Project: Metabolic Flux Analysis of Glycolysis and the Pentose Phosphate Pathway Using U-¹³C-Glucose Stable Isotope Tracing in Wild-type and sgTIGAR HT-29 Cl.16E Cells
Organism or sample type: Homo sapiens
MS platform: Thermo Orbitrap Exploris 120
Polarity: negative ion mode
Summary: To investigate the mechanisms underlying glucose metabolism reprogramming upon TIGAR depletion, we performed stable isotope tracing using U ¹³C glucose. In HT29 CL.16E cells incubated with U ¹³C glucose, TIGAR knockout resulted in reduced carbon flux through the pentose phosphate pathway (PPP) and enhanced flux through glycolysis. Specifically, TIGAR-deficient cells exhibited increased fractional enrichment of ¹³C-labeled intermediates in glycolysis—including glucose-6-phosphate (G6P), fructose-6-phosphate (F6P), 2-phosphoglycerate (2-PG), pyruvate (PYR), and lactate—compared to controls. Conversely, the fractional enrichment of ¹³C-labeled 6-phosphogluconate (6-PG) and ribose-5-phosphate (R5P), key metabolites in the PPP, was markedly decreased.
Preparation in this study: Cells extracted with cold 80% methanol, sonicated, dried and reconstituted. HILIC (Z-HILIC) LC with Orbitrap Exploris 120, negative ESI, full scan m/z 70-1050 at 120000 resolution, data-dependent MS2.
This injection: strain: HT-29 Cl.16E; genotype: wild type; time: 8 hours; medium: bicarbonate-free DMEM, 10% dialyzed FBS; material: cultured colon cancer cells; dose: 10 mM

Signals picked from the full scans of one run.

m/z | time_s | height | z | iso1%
112.0517 | 335 | 4.3e5 | - | -
113.0155 | 335 | 3.2e5 | - | -
243.0275 | 335 | 2.9e5 | - | -
273.9418 | 335 | 2.6e5 | - | -
92.0345 | 335 | 2.2e5 | - | -
652.0904 | 335 | 2.2e5 | - | -
507.0905 | 335 | 5.8e5 | - | -
663.0817 | 335 | 5.1e5 | - | -
657.0753 | 335 | 3.0e5 | - | -
639.5951 | 335 | 2.5e5 | - | -
635.5810 | 335 | 2.1e5 | - | -
665.0880 | 335 | 1.9e5 | - | -
234.0286 | 335 | 1.9e5 | - | -
610.0876 | 335 | 1.5e6 | - | -
633.0729 | 335 | 1.3e6 | - | -
309.0553 | 335 | 1.2e6 | 2 | 32
640.0962 | 335 | 9.2e5 | - | -
644.1096 | 335 | 8.1e5 | - | -
306.5469 | 335 | 7.3e5 | - | -
697.0952 | 335 | 5.3e5 | 1 | 36
714.0261 | 335 | 3.6e5 | - | -
305.5437 | 335 | 3.1e5 | - | -
168.9894 | 335 | 3.1e5 | - | -
571.0955 | 335 | 3.0e5 | - | -
308.5537 | 335 | 2.8e5 | - | -
306.0453 | 335 | 2.8e5 | - | -
692.0783 | 335 | 2.7e5 | - | -
632.0694 | 335 | 2.4e5 | - | -
494.0473 | 335 | 1.9e5 | - | -
639.0930 | 336 | 1.2e6 | - | -
634.0764 | 336 | 1.1e6 | 2 | 40
635.0795 | 336 | 1.1e6 | - | -
201.0710 | 336 | 8.7e5 | 1 | 24
310.0587 | 336 | 7.2e5 | 2 | 33
719.0429 | 336 | 6.3e5 | 1 | 34
111.0200 | 336 | 6.1e5 | - | -
302.5335 | 336 | 4.3e5 | 2 | 42
290.0654 | 336 | 3.8e5 | - | -
641.6016 | 336 | 3.6e5 | 1 | 38
305.0416 | 336 | 3.4e5 | - | -
649.5818 | 336 | 3.4e5 | 2 | 52
216.9846 | 336 | 3.3e5 | - | -
308.0519 | 336 | 3.1e5 | - | -
652.0571 | 336 | 3.1e5 | - | -
640.5981 | 336 | 2.7e5 | - | -
499.0639 | 336 | 2.5e5 | - | -
168.9812 | 336 | 2.4e5 | - | -
652.5918 | 336 | 2.4e5 | - | -
644.0297 | 336 | 2.3e5 | - | -
179.8921 | 336 | 2.3e5 | - | -
502.0739 | 336 | 2.2e5 | - | -
740.0675 | 336 | 2.2e5 | - | -
154.7807 | 336 | 2.1e5 | - | -
705.9989 | 336 | 2.0e5 | - | -
71.2337 | 336 | 2.0e5 | - | -
648.0784 | 336 | 1.9e5 | 2 | 76
725.1093 | 336 | 1.8e5 | - | -
684.0519 | 336 | 1.8e5 | - | -
203.0866 | 336 | 1.7e6 | - | -
201.0255 | 336 | 1.6e6 | 1 | 9
628.0561 | 336 | 1.2e6 | 1 | 17
78.9590 | 336 | 1.1e6 | - | -
172.0008 | 336 | 9.4e5 | - | -
637.5881 | 336 | 4.9e5 | 2 | 97
723.1038 | 336 | 2.9e5 | - | -
662.0785 | 336 | 2.7e5 | - | -
664.0853 | 336 | 2.6e5 | - | -
85.0043 | 336 | 2.6e5 | - | -
174.9884 | 336 | 2.4e5 | - | -
718.0870 | 336 | 2.3e5 | - | -
711.0160 | 336 | 2.2e5 | - | -
958.6402 | 336 | 2.1e5 | 1 | 47
661.0753 | 336 | 2.1e5 | - | -
650.0370 | 336 | 2.0e5 | - | -
645.5695 | 336 | 1.9e5 | 1 | 62
101.0244 | 336 | 1.9e6 | - | -
345.0089 | 336 | 6.0e5 | - | -
196.8949 | 336 | 4.4e5 | - | -
130.0874 | 336 | 3.9e5 | - | -
180.9000 | 336 | 3.2e5 | - | -
158.9391 | 336 | 2.8e5 | - | -
967.6265 | 336 | 2.5e5 | 2 | 78
956.1319 | 336 | 2.2e5 | 2 | 60
576.1119 | 336 | 1.9e5 | - | -
273.9811 | 336 | 1.9e5 | - | -
193.9033 | 336 | 1.9e5 | - | -
96.9696 | 337 | 1.7e6 | - | -
145.0143 | 337 | 1.2e6 | 1 | 12
102.0278 | 337 | 1.0e6 | - | -
104.0345 | 337 | 7.9e5 | - | -
231.0623 | 337 | 6.8e5 | - | -
147.0210 | 337 | 6.3e5 | - | -
195.0331 | 337 | 6.2e5 | - | -
103.0311 | 337 | 5.6e5 | - | -
105.0379 | 337 | 5.5e5 | - | -
112.0122 | 337 | 4.0e5 | - | -
658.0645 | 337 | 3.5e5 | - | -
115.0222 | 337 | 3.0e5 | - | -
148.0244 | 337 | 2.4e5 | - | -
149.0277 | 337 | 3.9e5 | - | -
